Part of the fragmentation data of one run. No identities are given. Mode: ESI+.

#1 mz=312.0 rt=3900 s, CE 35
113.8: 4, 203.8: 9, 205.9: 5, 209.0: 4, 211.0: 5, 245.9: 35, 246.8: 8, 247.9: 14,
267.1: 5, 269.8: 39, 270.9: 4, 283.9: 92, 294.1: 14, 311.9: 100

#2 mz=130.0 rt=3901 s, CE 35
83.8: 27, 129.8: 100

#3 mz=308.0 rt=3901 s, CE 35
201.8: 12, 208.0: 4, 209.1: 4, 243.9: 52, 245.1: 6, 265.8: 32, 279.9: 89, 280.9: 3,
290.1: 6, 307.9: 100

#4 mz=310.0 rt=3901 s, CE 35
201.9: 4, 203.9: 9, 208.0: 3, 208.9: 3, 244.0: 17, 245.3: 3, 245.9: 31, 247.0: 4,
267.9: 38, 281.9: 91, 292.1: 7, 309.8: 100

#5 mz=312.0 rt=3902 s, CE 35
113.9: 3, 203.9: 8, 205.9: 6, 210.1: 4, 246.0: 38, 246.9: 4, 248.0: 18, 269.8: 39,
270.8: 8, 276.2: 4, 283.9: 100, 294.0: 13, 294.9: 4, 311.9: 88

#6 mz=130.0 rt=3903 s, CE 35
83.8: 26, 129.8: 100

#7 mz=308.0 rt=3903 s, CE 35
201.8: 11, 208.0: 4, 208.9: 4, 243.9: 46, 245.0: 6, 265.9: 35, 279.8: 81, 290.1: 8,
307.9: 100

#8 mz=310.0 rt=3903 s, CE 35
201.9: 4, 203.8: 8, 208.9: 3, 243.9: 13, 245.9: 34, 247.0: 5, 267.8: 41, 281.8: 86,
292.2: 9, 309.9: 100

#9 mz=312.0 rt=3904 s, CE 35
113.9: 3, 203.9: 5, 205.9: 5, 209.9: 3, 245.9: 32, 247.0: 3, 248.0: 15, 267.0: 3,
269.8: 38, 276.4: 3, 283.9: 84, 293.9: 13, 294.9: 5, 311.9: 100

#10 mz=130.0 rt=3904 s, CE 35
83.8: 27, 129.9: 100

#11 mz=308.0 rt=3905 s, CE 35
174.9: 3, 201.9: 11, 208.0: 4, 208.9: 4, 243.9: 46, 245.0: 6, 265.9: 39, 279.9: 80,
289.9: 7, 307.9: 100

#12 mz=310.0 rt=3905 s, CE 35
203.9: 8, 243.9: 14, 246.0: 29, 246.9: 4, 267.9: 38, 281.9: 81, 292.1: 7, 309.9: 100

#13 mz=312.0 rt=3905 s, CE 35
113.8: 4, 203.8: 9, 205.9: 6, 226.9: 3, 245.9: 34, 247.0: 6, 248.1: 17, 266.1: 3,
269.8: 34, 281.0: 3, 283.8: 99, 294.1: 16, 295.1: 4, 312.0: 100

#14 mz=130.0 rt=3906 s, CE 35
83.8: 28, 129.9: 100

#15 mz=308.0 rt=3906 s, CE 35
174.9: 3, 201.9: 11, 207.9: 3, 209.0: 4, 243.9: 41, 244.9: 5, 265.9: 35, 279.9: 77,
290.1: 7, 308.0: 100

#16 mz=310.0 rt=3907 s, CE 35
201.9: 4, 203.9: 8, 208.0: 3, 243.9: 16, 245.3: 3, 245.9: 29, 247.0: 4, 267.8: 35,
281.9: 81, 292.0: 9, 309.9: 100

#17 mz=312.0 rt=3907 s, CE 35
113.9: 4, 203.9: 7, 205.8: 5, 245.9: 30, 247.0: 4, 247.9: 12, 252.0: 4, 269.9: 35,
270.8: 3, 276.2: 4, 283.9: 100, 294.0: 15, 295.1: 4, 311.9: 91

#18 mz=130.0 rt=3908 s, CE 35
83.8: 27, 129.8: 100

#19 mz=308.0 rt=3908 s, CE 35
201.9: 11, 208.0: 4, 209.0: 4, 243.9: 45, 245.0: 7, 265.9: 35, 279.9: 82, 290.1: 5,
291.1: 3, 307.9: 100

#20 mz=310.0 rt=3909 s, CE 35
201.8: 5, 203.9: 8, 208.0: 3, 208.9: 3, 244.0: 14, 245.9: 36, 246.9: 4, 267.9: 41,
281.9: 85, 292.0: 10, 309.9: 100

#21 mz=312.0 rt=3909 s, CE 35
113.8: 4, 203.8: 5, 206.0: 3, 211.0: 4, 226.9: 3, 246.0: 35, 247.0: 3, 248.0: 20,
267.1: 3, 269.9: 40, 283.8: 73, 294.0: 13, 295.0: 5, 311.9: 100

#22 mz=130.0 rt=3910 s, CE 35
83.8: 27, 129.8: 100

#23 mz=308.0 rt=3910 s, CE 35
201.8: 11, 207.9: 3, 209.0: 5, 243.9: 45, 244.9: 6, 265.8: 34, 279.9: 80, 290.2: 5,
307.9: 100

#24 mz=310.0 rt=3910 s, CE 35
201.9: 3, 203.9: 7, 244.0: 14, 245.0: 3, 246.0: 33, 247.0: 4, 267.9: 38, 281.9: 86,
292.1: 11, 309.9: 100

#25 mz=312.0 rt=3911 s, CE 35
113.8: 6, 203.9: 9, 205.9: 4, 208.9: 3, 246.0: 33, 247.2: 5, 248.0: 14, 252.1: 4,
269.8: 42, 270.8: 3, 276.2: 3, 283.9: 85, 294.0: 13, 311.9: 100

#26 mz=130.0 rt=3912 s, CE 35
83.8: 28, 101.9: 1, 129.8: 100

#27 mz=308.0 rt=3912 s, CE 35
201.9: 13, 208.0: 3, 209.0: 4, 243.9: 48, 245.0: 6, 265.8: 37, 279.9: 84, 290.1: 8,
307.9: 100

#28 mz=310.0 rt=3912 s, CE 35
201.9: 3, 203.8: 8, 208.0: 2, 244.0: 11, 245.2: 2, 245.9: 24, 247.1: 4, 267.8: 31,
281.9: 72, 291.9: 8, 309.9: 100

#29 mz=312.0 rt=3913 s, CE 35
113.9: 4, 203.9: 5, 205.8: 7, 241.8: 5, 245.9: 29, 247.0: 5, 248.0: 21, 269.8: 43,
270.9: 5, 276.1: 5, 283.8: 100, 294.0: 18, 295.1: 5, 311.9: 96

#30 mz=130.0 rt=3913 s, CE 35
83.8: 29, 129.8: 100

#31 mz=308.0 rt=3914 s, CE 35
202.0: 12, 207.9: 3, 209.1: 4, 243.9: 40, 245.0: 5, 265.9: 35, 279.9: 73, 290.1: 8,
307.9: 100

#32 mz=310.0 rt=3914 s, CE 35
201.9: 3, 203.9: 7, 208.0: 3, 244.0: 16, 245.3: 4, 245.9: 28, 247.0: 4, 267.8: 37,
281.9: 79, 292.0: 8, 309.9: 100

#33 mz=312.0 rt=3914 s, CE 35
113.8: 4, 203.8: 6, 205.7: 5, 245.9: 28, 247.0: 5, 248.0: 13, 248.9: 3, 266.9: 4,
269.8: 39, 271.0: 5, 283.9: 88, 285.2: 3, 294.0: 18, 311.9: 100

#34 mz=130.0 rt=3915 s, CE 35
83.8: 28, 101.9: 1, 129.8: 100

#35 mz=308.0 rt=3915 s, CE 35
201.9: 12, 207.9: 4, 208.9: 3, 243.9: 46, 245.0: 7, 265.9: 32, 279.9: 83, 280.9: 3,
290.0: 6, 290.9: 3, 307.9: 100

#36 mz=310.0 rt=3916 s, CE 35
202.0: 5, 203.9: 8, 208.9: 3, 243.9: 16, 246.0: 31, 247.1: 4, 267.8: 38, 281.9: 87,
292.0: 7, 309.9: 100

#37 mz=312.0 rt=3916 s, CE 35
203.8: 6, 245.9: 30, 247.0: 6, 248.0: 23, 254.1: 3, 269.9: 31, 270.9: 3, 283.9: 90,
294.0: 15, 295.1: 6, 311.9: 100

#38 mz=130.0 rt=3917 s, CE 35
83.9: 27, 129.9: 100

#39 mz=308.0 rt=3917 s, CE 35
174.8: 3, 201.9: 11, 208.0: 4, 244.0: 48, 245.0: 6, 265.9: 36, 279.9: 81, 290.1: 6,
307.9: 100

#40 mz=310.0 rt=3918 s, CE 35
201.9: 5, 203.9: 7, 208.0: 3, 243.9: 15, 245.9: 31, 246.9: 4, 267.9: 38, 281.9: 85,
292.0: 8, 309.9: 100

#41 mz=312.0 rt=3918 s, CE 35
113.9: 5, 203.9: 7, 205.8: 3, 209.9: 4, 211.0: 3, 246.0: 30, 247.0: 6, 248.1: 15,
266.3: 3, 267.2: 4, 269.9: 40, 283.9: 85, 294.0: 17, 311.9: 100

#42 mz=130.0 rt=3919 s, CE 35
83.9: 27, 129.8: 100

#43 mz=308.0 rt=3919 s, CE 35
201.8: 10, 207.9: 5, 209.0: 3, 243.9: 48, 244.9: 7, 265.9: 34, 279.9: 84, 290.0: 8,
307.9: 100

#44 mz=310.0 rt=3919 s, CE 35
202.0: 3, 203.8: 7, 243.9: 13, 245.3: 4, 245.9: 28, 247.1: 4, 267.8: 35, 281.9: 84,
292.0: 8, 309.9: 100

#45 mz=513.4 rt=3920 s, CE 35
495.4: 100

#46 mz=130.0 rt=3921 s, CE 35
83.8: 27, 129.8: 100

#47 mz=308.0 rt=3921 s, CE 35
201.9: 12, 208.0: 3, 209.0: 4, 243.9: 40, 244.9: 6, 265.9: 34, 279.9: 81, 290.1: 7,
307.9: 100

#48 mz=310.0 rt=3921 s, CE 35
201.9: 4, 203.9: 9, 243.9: 14, 245.9: 32, 247.0: 3, 267.8: 35, 281.9: 87, 292.0: 8,
310.0: 100

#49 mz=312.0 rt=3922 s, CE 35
113.9: 4, 204.0: 7, 205.9: 5, 245.9: 32, 247.1: 4, 248.0: 16, 251.9: 4, 267.1: 5,
269.8: 47, 271.0: 4, 275.5: 4, 283.9: 100, 294.1: 17, 311.9: 99

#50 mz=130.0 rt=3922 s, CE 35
83.8: 28, 129.9: 100

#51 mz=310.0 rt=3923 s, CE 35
202.0: 4, 203.8: 7, 209.1: 3, 243.9: 14, 245.9: 31, 247.0: 4, 267.8: 34, 281.9: 85,
292.0: 8, 309.9: 100

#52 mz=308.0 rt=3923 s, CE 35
201.9: 10, 207.9: 4, 209.1: 4, 243.9: 46, 244.9: 7, 265.9: 38, 279.9: 87, 280.9: 3,
290.2: 5, 307.9: 100

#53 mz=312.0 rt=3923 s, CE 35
113.8: 3, 203.8: 5, 205.9: 4, 209.1: 3, 245.9: 34, 247.0: 3, 248.1: 14, 269.9: 31,
283.9: 89, 294.0: 16, 311.9: 100

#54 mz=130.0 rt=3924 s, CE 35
83.8: 29, 129.8: 100

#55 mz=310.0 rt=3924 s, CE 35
201.9: 4, 203.9: 6, 243.9: 13, 246.0: 27, 246.9: 4, 267.9: 30, 281.9: 82, 292.1: 7,
309.9: 100

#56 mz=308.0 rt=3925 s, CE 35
201.8: 12, 208.0: 3, 209.0: 3, 243.9: 47, 245.0: 5, 265.8: 37, 279.9: 83, 290.0: 7,
307.9: 100

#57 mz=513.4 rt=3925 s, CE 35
495.3: 100

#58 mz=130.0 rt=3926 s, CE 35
83.8: 29, 129.8: 100

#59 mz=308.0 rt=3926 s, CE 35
201.8: 13, 208.0: 5, 209.0: 4, 243.9: 48, 245.0: 7, 265.8: 35, 279.9: 78, 290.0: 6,
307.9: 100

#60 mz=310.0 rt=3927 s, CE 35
202.0: 4, 203.8: 8, 209.0: 3, 243.8: 16, 245.1: 3, 246.0: 28, 246.9: 3, 267.8: 37,
281.9: 83, 292.0: 9, 309.9: 100

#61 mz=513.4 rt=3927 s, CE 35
495.3: 100

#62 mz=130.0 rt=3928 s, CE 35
83.8: 28, 129.8: 100

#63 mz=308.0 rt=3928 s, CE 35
174.9: 3, 201.9: 13, 208.0: 4, 208.9: 4, 244.0: 42, 245.0: 6, 265.8: 32, 279.9: 72,
280.8: 2, 290.0: 6, 291.1: 3, 307.9: 100

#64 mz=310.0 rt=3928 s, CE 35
201.9: 4, 203.8: 6, 208.0: 3, 243.9: 16, 245.9: 31, 247.0: 4, 267.8: 38, 281.9: 83,
292.0: 10, 309.9: 100

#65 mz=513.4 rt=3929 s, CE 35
495.3: 100

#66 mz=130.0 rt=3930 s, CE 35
83.8: 29, 129.9: 100

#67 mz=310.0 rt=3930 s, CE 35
202.0: 3, 203.8: 6, 209.0: 3, 244.0: 15, 246.0: 29, 247.1: 3, 267.8: 32, 281.9: 79,
292.0: 8, 309.9: 100

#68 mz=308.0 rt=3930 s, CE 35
201.9: 10, 209.0: 4, 243.9: 50, 245.0: 5, 265.8: 39, 279.9: 86, 290.0: 7, 307.9: 100

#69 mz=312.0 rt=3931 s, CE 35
114.0: 5, 203.9: 6, 205.9: 4, 210.1: 4, 245.9: 32, 247.1: 3, 248.0: 12, 269.8: 34,
271.0: 4, 275.9: 4, 283.8: 93, 294.0: 17, 295.0: 5, 311.9: 100

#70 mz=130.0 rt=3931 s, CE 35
83.8: 28, 129.8: 100

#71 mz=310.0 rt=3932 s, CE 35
201.8: 3, 203.9: 8, 209.0: 3, 243.9: 17, 245.2: 3, 245.9: 27, 247.0: 4, 267.9: 39,
281.9: 79, 292.0: 8, 309.9: 100

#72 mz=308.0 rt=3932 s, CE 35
201.8: 12, 208.0: 3, 208.9: 2, 244.0: 43, 245.1: 6, 265.9: 35, 279.9: 83, 290.0: 7,
307.9: 100

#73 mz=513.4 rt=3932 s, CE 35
495.4: 100

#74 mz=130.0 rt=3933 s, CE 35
83.8: 29, 129.8: 100

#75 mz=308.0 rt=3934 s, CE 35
201.9: 13, 208.0: 3, 209.0: 5, 243.9: 43, 244.9: 6, 265.8: 40, 279.9: 81, 280.9: 3,
290.1: 7, 307.9: 100

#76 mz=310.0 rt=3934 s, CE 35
201.9: 5, 203.8: 7, 209.0: 3, 243.9: 17, 245.0: 4, 245.9: 31, 247.0: 4, 267.9: 35,
281.9: 82, 291.9: 8, 309.9: 100

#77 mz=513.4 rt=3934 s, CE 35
495.3: 100

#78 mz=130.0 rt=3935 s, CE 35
83.8: 28, 129.9: 100

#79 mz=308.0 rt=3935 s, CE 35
201.8: 12, 207.9: 2, 209.0: 5, 243.9: 46, 245.1: 6, 265.8: 37, 279.9: 76, 290.1: 6,
307.9: 100

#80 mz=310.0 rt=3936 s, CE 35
202.1: 5, 203.9: 8, 208.0: 3, 244.0: 13, 245.2: 4, 246.0: 30, 247.0: 4, 267.8: 39,
281.9: 83, 291.9: 9, 309.9: 100

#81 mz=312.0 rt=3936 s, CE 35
113.9: 5, 203.9: 10, 205.9: 5, 245.9: 30, 246.9: 7, 248.0: 18, 252.0: 3, 269.8: 43,
270.9: 5, 276.0: 4, 283.9: 98, 294.0: 14, 295.1: 5, 312.0: 100

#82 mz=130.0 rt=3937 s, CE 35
83.8: 28, 129.8: 100

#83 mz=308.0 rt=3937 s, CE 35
201.8: 12, 207.9: 3, 209.1: 4, 243.9: 42, 245.0: 8, 265.9: 30, 279.9: 80, 290.1: 7,
307.9: 100

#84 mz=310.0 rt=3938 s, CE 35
201.9: 5, 203.8: 9, 243.9: 15, 245.1: 3, 245.9: 28, 246.9: 3, 267.9: 41, 281.9: 81,
292.0: 8, 310.0: 100

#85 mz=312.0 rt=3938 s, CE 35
113.9: 4, 203.9: 9, 208.8: 4, 210.1: 3, 245.9: 34, 247.1: 6, 248.1: 19, 265.9: 3,
269.8: 34, 270.9: 3, 283.9: 83, 294.0: 16, 295.0: 6, 312.0: 100

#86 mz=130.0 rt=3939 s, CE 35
83.8: 27, 129.9: 100

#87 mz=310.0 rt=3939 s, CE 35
201.9: 4, 203.9: 8, 243.9: 17, 246.0: 29, 247.0: 6, 267.8: 36, 282.0: 78, 292.0: 8,
309.9: 100

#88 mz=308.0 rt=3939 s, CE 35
201.9: 13, 208.0: 5, 209.0: 4, 243.9: 46, 245.0: 7, 265.9: 36, 279.9: 78, 290.0: 8,
307.9: 100

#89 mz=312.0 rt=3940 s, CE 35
114.0: 4, 203.9: 9, 205.9: 5, 246.0: 31, 246.9: 4, 247.9: 16, 267.2: 4, 269.8: 34,
270.9: 5, 276.0: 3, 283.8: 88, 294.0: 12, 295.0: 4, 311.9: 100

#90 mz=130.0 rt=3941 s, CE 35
83.8: 27, 101.9: 1, 129.8: 100

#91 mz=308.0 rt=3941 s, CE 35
201.8: 12, 208.0: 3, 209.0: 5, 244.0: 44, 245.0: 7, 265.9: 37, 279.8: 81, 290.1: 6,
307.9: 100

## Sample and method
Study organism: Solanum lycopersicum
Instrument: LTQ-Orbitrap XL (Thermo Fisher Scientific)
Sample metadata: tissue: fruit; dev stage: stage 4 fruit; organism: Solanum lycopersicum; isolate: KTP001
Project: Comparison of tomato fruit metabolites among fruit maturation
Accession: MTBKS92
